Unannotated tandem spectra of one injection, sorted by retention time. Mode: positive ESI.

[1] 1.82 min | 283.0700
(153.011,39.5%);
(157.206,4.8%);
(165.131,6.7%);
(214.924,20.4%);
(217.132,22.3%);
(219.176,13.8%);
(222.967,8.0%);
(224.867,9.5%);
(239.099,100.0%);
(239.928,5.2%);
(244.886,9.4%);
(246.939,7.1%);
(265.191,5.1%)

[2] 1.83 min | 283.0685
(140.990,4.8%);
(152.933,34.4%);
(214.924,9.4%);
(217.103,18.6%);
(219.128,12.9%);
(224.899,4.6%);
(239.096,100.0%);
(240.221,4.3%);
(244.996,5.5%)

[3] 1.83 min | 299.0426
(104.129,28.0%);
(105.022,8.2%);
(112.979,14.9%);
(114.998,9.3%);
(169.109,10.2%);
(180.987,36.0%);
(211.126,5.7%);
(230.861,100.0%);
(235.014,18.4%);
(239.025,44.9%);
(240.178,18.9%);
(240.989,28.4%);
(253.191,15.3%);
(260.877,19.7%);
(262.973,31.0%);
(281.134,8.2%)

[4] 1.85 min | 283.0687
(152.922,32.2%);
(214.788,7.6%);
(217.107,16.5%);
(219.127,12.3%);
(223.037,4.5%);
(224.873,6.7%);
(239.050,100.0%);
(240.054,4.8%);
(245.005,4.7%);
(246.886,6.4%)

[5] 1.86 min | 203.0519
(113.129,12.5%);
(143.053,100.0%);
(185.036,19.0%)

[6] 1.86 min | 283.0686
(141.076,6.0%);
(152.969,43.8%);
(157.145,6.3%);
(214.909,6.1%);
(217.113,19.5%);
(219.178,17.2%);
(223.058,7.8%);
(224.903,7.8%);
(239.123,100.0%);
(240.192,4.7%);
(244.980,7.7%);
(247.037,7.9%);
(265.220,5.1%)

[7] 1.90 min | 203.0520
(113.100,21.8%);
(129.063,5.2%);
(143.103,97.3%);
(185.080,100.0%)

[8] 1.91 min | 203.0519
(113.108,7.4%);
(132.060,6.4%);
(133.175,35.3%);
(143.041,100.0%);
(150.055,11.4%);
(158.147,23.6%);
(172.153,16.1%);
(185.136,55.2%)

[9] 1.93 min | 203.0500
(70.086,11.2%);
(83.117,4.3%);
(115.148,23.4%);
(116.107,55.0%);
(133.172,31.2%);
(143.057,23.1%);
(158.149,100.0%);
(172.116,81.2%);
(185.112,19.3%)

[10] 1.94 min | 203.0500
(116.113,42.4%);
(143.071,8.4%);
(158.131,61.8%);
(172.109,100.0%);
(185.207,12.8%)

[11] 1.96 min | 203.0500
(70.088,8.7%);
(100.090,58.3%);
(116.104,66.1%);
(125.156,14.2%);
(133.044,63.1%);
(143.153,16.5%);
(158.099,80.1%);
(159.123,6.6%);
(172.070,100.0%);
(175.145,5.4%);
(185.123,67.7%);
(186.210,23.4%)

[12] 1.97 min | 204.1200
(60.097,14.1%);
(85.045,100.0%);
(144.139,7.6%);
(145.050,88.7%)

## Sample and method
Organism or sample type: Homo sapiens
Acquired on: LTQ Orbitrap Velos (Thermo Scientific)
Material: maternal plasma
Study: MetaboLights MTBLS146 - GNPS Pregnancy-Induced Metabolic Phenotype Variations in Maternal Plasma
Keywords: Homo sapiens
Accession: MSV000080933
